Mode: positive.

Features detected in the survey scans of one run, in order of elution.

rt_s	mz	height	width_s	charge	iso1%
689	113.019	1.7e1	13	-	-
689	102.039	5.1e0	5	-	-
690	110.022	2.8e1	3	-	-
690	488.211	2.5e1	6	-	-
690	140.995	1.6e1	4	-	-
691	100.015	8.1e0	4	-	-
691	491.121	4.2e0	6	-	-
691	186.955	3.3e1	6	-	-
691	260.200	6.6e0	4	-	-
692	527.195	4.8e1	5	-	-
692	117.968	1.0e1	4	-	-
692	480.270	2.4e1	3	-	-
692	505.217	1.9e1	4	-	-
692	460.260	1.6e1	4	-	-
693	143.959	2.0e1	6	-	-
693	336.249	5.3e1	7	-	-
693	115.968	2.1e1	4	-	-
693	508.230	1.2e1	3	-	-
693	240.092	7.1e0	3	-	-
694	529.217	4.2e1	9	-	-
694	100.019	9.1e0	4	-	-
694	542.276	3.8e1	4	-	-
694	452.212	3.1e1	6	-	-
694	111.522	2.4e1	4	-	-
694	567.166	8.1e0	5	-	-
695	471.222	1.5e1	5	-	-
695	101.016	7.3e0	5	-	-
695	101.514	6.1e0	10	-	-
695	338.253	9.1e0	3	-	-
696	139.991	4.1e1	5	-	-
696	597.248	1.0e1	3	-	-
696	309.015	8.1e0	4	-	-
697	579.245	3.3e1	3	-	-
697	125.963	5.9e0	5	-	-
697	186.963	2.9e1	4	-	-
697	140.989	1.8e1	5	-	-
697	497.275	1.8e1	3	-	-
697	533.302	8.8e0	3	-	-
697	101.010	6.1e0	5	-	-
698	545.236	8.1e0	3	-	-
698	130.008	5.1e0	4	-	-
698	1052.529	4.1e0	4	-	-
698	568.196	2.0e1	6	-	-
698	243.206	1.8e1	4	-	-
698	635.156	1.2e1	3	-	-
698	223.979	9.1e0	6	-	-
699	633.167	1.2e1	3	-	-
699	100.017	1.1e1	3	-	-
699	115.969	2.7e1	5	-	-
699	184.983	2.5e1	5	-	-
699	569.205	1.7e1	4	-	-
699	241.879	1.4e1	4	-	-
699	125.971	7.4e0	7	-	-
699	101.509	6.1e0	8	-	-
700	139.988	3.8e1	9	-	-
700	145.953	1.1e1	6	-	-
700	110.524	8.1e0	4	-	-
700	637.156	6.1e0	4	-	-
700	543.733	6.1e0	4	-	-
700	128.959	2.8e1	5	-	-
701	579.238	4.5e1	5	-	-
701	102.040	7.1e0	6	-	-
701	677.323	7.1e0	5	-	-
702	579.248	3.3e1	7	-	-
702	102.038	4.7e0	8	-	-
702	141.961	4.3e1	16	-	-
703	337.253	5.1e1	5	-	-
703	110.022	3.1e1	11	-	-
703	100.014	1.1e1	5	-	-
703	243.878	8.1e0	3	-	-
704	597.259	3.2e1	6	-	-
704	113.015	1.4e1	6	-	-
704	159.974	9.1e0	5	-	-
705	113.020	1.1e1	5	-	-
705	129.036	4.1e0	3	-	-
705	619.244	1.9e1	3	-	-
705	182.964	1.6e1	4	-	-
705	102.092	6.1e0	6	-	-
706	137.963	6.1e0	4	-	-
706	186.966	2.8e1	6	-	-
708	143.961	2.8e1	17	-	-
708	142.961	7.1e0	6	-	-
708	138.971	7.1e0	5	-	-
708	139.028	5.1e0	5	-	-
708	114.017	5.1e0	5	-	-
709	335.240	1.9e1	5	-	-
709	158.006	9.1e0	5	-	-
709	102.138	4.1e0	4	-	-
710	115.967	2.9e1	9	-	-
710	523.254	1.4e1	4	-	-
710	223.990	8.1e0	4	-	-
710	494.302	5.1e0	3	-	-
711	117.962	1.4e1	3	-	-
711	184.985	3.6e1	10	-	-
711	101.074	1.1e1	10	-	-
712	113.020	2.0e1	4	-	-
712	112.968	9.1e0	7	-	-
712	169.974	5.1e0	3	-	-
712	114.964	4.9e0	7	-	-
712	101.514	8.1e0	4	-	-
713	145.956	1.4e1	9	-	-
713	115.972	2.6e1	5	-	-
713	111.982	1.6e1	6	-	-
714	497.311	1.3e1	5	-	-
714	101.514	8.1e0	4	-	-
714	128.956	2.8e1	8	-	-
714	102.035	4.1e0	10	-	-
715	433.204	1.7e1	4	-	-
715	471.222	1.5e1	5	-	-
715	415.198	8.1e0	4	-	-
716	154.991	1.4e1	5	-	-
716	489.222	2.6e1	4	-	-
717	241.881	1.6e1	3	-	-
717	128.956	2.6e1	4	-	-
718	111.523	3.1e1	25	-	-
718	117.966	1.4e1	9	-	-
718	142.986	9.0e0	8	-	-
718	102.508	4.1e0	4	-	-
718	489.241	2.6e1	4	-	-
718	101.077	9.3e0	6	-	-
718	101.011	6.1e0	8	-	-
718	284.906	5.1e0	4	-	-
719	169.979	9.1e0	7	-	-
719	433.212	2.2e1	8	-	-
719	112.522	1.9e1	14	-	-
719	261.215	1.0e1	7	-	-
719	137.971	9.9e0	4	-	-
719	178.987	5.1e0	3	-	-
720	142.996	8.1e0	5	-	-
720	533.326	6.1e0	3	-	-
720	201.966	6.0e0	4	-	-
721	415.191	1.0e1	4	-	-
721	100.016	1.0e1	6	-	-
721	139.991	4.5e1	16	-	-
721	143.965	3.5e1	12	-	-
721	156.992	9.9e0	6	-	-
723	489.113	8.1e0	4	-	-
723	124.959	6.1e0	5	-	-
724	314.229	6.1e0	5	-	-
724	184.986	3.3e1	4	-	-
724	445.288	2.4e1	4	-	-
724	178.988	1.0e1	4	-	-
724	677.320	8.1e0	2	-	-
725	357.246	3.1e1	8	-	-
725	313.225	2.1e1	4	-	-
725	111.984	1.1e1	6	-	-
725	140.955	6.2e0	6	-	-
725	102.134	5.1e0	5	-	-
726	184.980	3.0e1	3	-	-
726	112.520	2.2e1	5	-	-
726	101.512	6.1e0	10	-	-
726	165.988	9.1e0	5	-	-
726	402.259	6.1e0	3	-	-
726	149.952	5.6e0	6	-	-
726	116.975	4.1e0	4	-	-
727	158.003	1.3e1	5	-	-
728	455.261	3.6e1	9	-	-
728	241.874	2.1e1	8	-	-
728	102.037	6.1e0	4	-	-
728	436.240	8.1e0	7	-	-
729	139.022	7.1e0	5	-	-
729	141.001	2.5e1	6	-	-
729	112.087	4.5e0	4	-	-
730	141.959	3.0e1	5	-	-
730	114.976	5.1e0	5	-	-
730	184.984	3.1e1	9	-	-
731	182.970	2.6e1	9	-	-
731	110.519	6.1e0	7	-	-
731	159.967	6.1e0	2	-	-
732	100.017	1.2e1	8	-	-
733	113.017	2.4e1	13	-	-
733	130.968	1.7e1	20	-	-
733	596.201	5.1e0	4	-	-
733	165.990	1.8e1	7	-	-
733	241.883	1.5e1	7	-	-
733	161.094	7.1e0	4	-	-
734	112.086	6.8e0	4	-	-
734	182.966	2.1e1	5	-	-
734	480.280	1.2e1	5	-	-
735	524.330	1.1e1	4	-	-
735	223.984	1.1e1	6	-	-
736	158.962	3.9e1	10	-	-
736	149.952	8.1e0	6	-	-
737	137.971	1.3e1	4	-	-
737	413.244	7.1e0	6	-	-
737	117.965	1.7e1	4	-	-
737	100.970	9.1e0	3	-	-
737	102.130	8.1e0	3	-	-
738	140.998	1.9e1	5	-	-
738	102.512	4.3e0	3	-	-
738	455.200	5.1e0	5	-	-
739	523.319	4.8e1	3	-	-
740	143.962	3.8e1	16	-	-
740	113.021	1.8e1	10	-	-
740	108.965	4.1e0	3	-	-
741	128.959	1.6e1	8	-	-
741	100.015	1.4e1	6	-	-
741	101.014	9.1e0	8	-	-
741	166.992	5.1e0	7	-	-
741	141.963	4.2e1	4	-	-
741	159.964	6.1e0	5	-	-
742	165.985	1.4e1	6	-	-
742	138.982	7.1e0	6	-	-
743	111.524	3.1e1	22	-	-
743	141.986	2.7e1	4	-	-
743	102.091	4.1e0	4	-	-
743	158.966	3.6e1	3	-	-
743	128.954	2.2e1	5	-	-
743	258.874	6.1e0	5	-	-
744	101.515	5.1e0	5	-	-
744	140.995	2.4e1	7	-	-
745	117.963	1.2e1	6	-	-
746	184.982	3.6e1	8	-	-
746	178.988	8.1e0	5	-	-
746	130.969	1.3e1	8	-	-
746	293.882	5.1e0	5	-	-
747	335.245	2.1e1	9	-	-
747	153.132	6.1e0	3	-	-
747	295.878	6.1e0	3	-	-
747	112.084	5.1e0	7	-	-
748	100.513	4.5e1	36	-	-
748	186.976	2.6e1	5	-	-
748	182.967	2.5e1	7	-	-
748	101.020	7.1e0	6	-	-
748	161.974	5.1e0	5	-	-
748	113.022	1.7e1	4	-	-
748	241.874	1.7e1	5	-	-
749	140.999	2.7e1	9	-	-
749	142.998	1.2e1	3	-	-
749	223.993	1.2e1	4	-	-
749	144.983	9.1e0	4	-	-
749	336.252	6.5e0	4	-	-
750	149.980	8.1e0	5	-	-
750	241.879	1.7e1	5	-	-
750	117.964	1.2e1	3	-	-
751	110.019	2.6e1	4	-	-
752	102.037	6.1e0	5	-	-
752	161.970	5.1e0	4	-	-
752	165.989	1.6e1	5	-	-
753	143.961	3.9e1	6	-	-
753	145.954	1.9e1	10	-	-
753	112.963	7.1e0	11	-	-
753	114.016	5.8e0	11	-	-
753	186.955	1.8e1	8	-	-
753	229.137	5.1e0	5	-	-
754	113.018	2.5e1	16	-	-
755	128.952	1.7e1	6	-	-
755	159.967	9.1e0	5	-	-
755	114.020	9.1e0	6	-	-
755	101.511	1.3e1	4	-	-
755	256.907	7.1e0	4	-	-
756	144.990	9.1e0	5	-	-
757	167.988	7.1e0	4	-	-
757	158.964	4.2e1	17	-	-
757	186.970	2.9e1	3	-	-
757	137.971	1.6e1	5	-	-
757	110.522	5.1e0	9	-	-
758	157.039	4.4e0	5	-	-
758	149.026	4.5e1	8	-	-
758	301.127	4.4e1	4	-	-
758	140.995	2.6e1	7	-	-
759	715.151	5.1e0	4	-	-
759	117.964	1.3e1	13	-	-
759	111.987	9.2e0	4	-	-
760	103.961	5.1e0	7	-	-
761	111.524	3.6e1	22	-	-
761	165.986	2.0e1	4	-	-
761	102.033	4.5e0	5	-	-
762	100.958	7.1e0	5	-	-
763	112.114	5.1e0	4	-	-
763	140.994	2.5e1	4	-	-
763	153.983	8.1e0	5	-	-
763	147.951	7.1e0	4	-	-
763	102.511	5.1e0	4	-	-
764	115.969	3.3e1	12	-	-
764	126.971	7.1e0	4	-	-
764	715.141	4.1e0	5	-	-
764	158.961	3.2e1	6	-	-
764	101.073	1.4e1	6	-	-
764	154.967	1.3e1	3	-	-
764	284.896	8.1e0	3	-	-
765	243.879	2.0e1	6	-	-
765	139.026	5.1e0	8	-	-
766	141.969	4.9e1	5	-	-
766	184.985	4.4e1	10	-	-
766	114.967	4.1e0	6	-	-
767	108.968	7.1e0	3	-	-
767	142.994	1.3e1	5	-	-
767	100.963	8.1e0	6	-	-
768	111.982	6.3e0	4	-	-
769	101.967	7.1e0	5	-	-
769	110.022	3.3e1	81	-	-
770	149.022	1.1e1	4	-	-
770	113.020	2.4e1	8	-	-
770	128.955	1.5e1	6	-	-
770	183.963	5.1e0	3	-	-
771	115.972	2.4e1	6	-	-
771	109.025	4.8e0	6	-	-
772	178.987	9.1e0	6	-	-
773	124.962	9.1e0	5	-	-
773	158.964	3.6e1	11	-	-
773	385.277	1.0e1	4	-	-
774	130.972	1.4e1	10	-	-
774	169.974	7.1e0	3	-	-
774	250.854	5.6e0	3	-	-
775	284.901	1.1e1	4	-	-
775	102.130	6.1e0	5	-	-
776	144.977	7.1e0	4	-	-
776	111.522	3.9e1	10	-	-
776	113.965	2.9e1	6	-	-
776	149.028	8.3e0	4	-	-
776	111.722	5.1e0	5	-	-
777	145.960	1.8e1	3	-	-
777	244.887	1.0e1	4	-	-
778	385.269	8.1e0	4	-	-
778	102.038	5.1e0	7	-	-
778	100.015	1.8e1	10	-	-
779	165.990	1.5e1	4	-	-
779	747.387	8.1e0	4	-	-
779	126.969	6.1e0	6	-	-
779	140.998	3.7e1	9	-	-
780	184.983	4.8e1	11	-	-
780	112.521	3.2e1	10	-	-
780	241.878	2.2e1	5	-	-
780	545.356	1.6e1	6	-	-
780	117.964	1.6e1	7	-	-
781	223.982	2.0e1	5	-	-
781	128.956	1.4e1	6	-	-
781	229.145	9.1e0	3	-	-
781	114.023	9.1e0	4	-	-
781	154.971	1.7e1	4	-	-
781	111.982	9.2e0	3	-	-
781	101.016	7.1e0	6	-	-
781	102.510	4.1e0	5	-	-
782	125.970	1.0e1	3	-	-
783	711.395	8.1e0	4	-	-
783	158.001	6.1e0	5	-	-
783	167.985	6.1e0	7	-	-
783	100.965	5.1e0	3	-	-
783	110.975	4.3e0	3	-	-
784	113.969	2.5e1	30	-	-
784	366.364	1.3e1	5	-	-
784	178.991	1.3e1	5	-	-
784	895.414	1.2e1	5	-	-
784	149.024	8.2e0	11	-	-
784	144.979	7.2e0	5	-	-
784	130.965	7.1e0	4	-	-
785	101.075	1.5e1	29	-	-
785	354.909	6.1e0	2	-	-
786	145.958	2.0e1	5	-	-
786	301.134	7.1e0	4	-	-
786	141.986	3.7e1	6	-	-
786	113.966	2.3e1	5	-	-
786	101.013	8.4e0	5	-	-
786	293.871	8.0e0	5	-	-
787	159.966	5.1e0	6	-	-
787	110.020	2.7e1	9	-	-
787	117.961	1.9e1	3	-	-
788	115.969	3.0e1	32	-	-
788	100.018	1.7e1	7	-	-
788	139.026	5.1e0	2	-	-
789	128.958	1.2e1	4	-	-
789	102.094	7.9e0	4	-	-
789	143.963	4.1e1	38	-	-
789	142.988	1.5e1	6	-	-
789	551.295	4.2e0	4	-	-
790	531.362	1.3e1	4	-	-
790	117.966	1.2e1	4	-	-
790	178.987	7.1e0	8	-	-
790	158.001	5.1e0	4	-	-
791	241.879	1.9e1	5	-	-
792	158.963	2.9e1	17	-	-
792	244.892	8.1e0	7	-	-
793	156.984	1.1e1	4	-	-
794	182.962	2.9e1	10	-	-
794	186.985	2.8e1	4	-	-
794	223.983	1.8e1	6	-	-
794	149.024	8.1e0	4	-	-
795	125.969	9.9e0	4	-	-
795	101.968	8.1e0	4	-	-
795	102.093	5.1e0	6	-	-
796	110.021	2.1e1	8	-	-
796	114.018	1.6e1	4	-	-
797	144.983	1.5e1	6	-	-
797	117.969	1.3e1	5	-	-
798	165.989	2.2e1	3	-	-
798	100.018	1.6e1	8	-	-
798	101.515	9.2e0	4	-	-
798	109.520	5.1e0	5	-	-
798	143.964	4.3e1	5	-	-
798	137.962	1.0e1	5	-	-
798	273.148	5.1e0	3	-	-
799	110.524	5.1e0	3	-	-
799	301.124	7.5e0	4	-	-
800	112.519	2.4e1	6	-	-
800	145.957	1.9e1	4	-	-
800	417.208	1.4e1	5	-	-
800	243.876	3.4e1	8	-	-
800	457.203	1.7e1	8	-	-
800	117.965	1.2e1	3	-	-
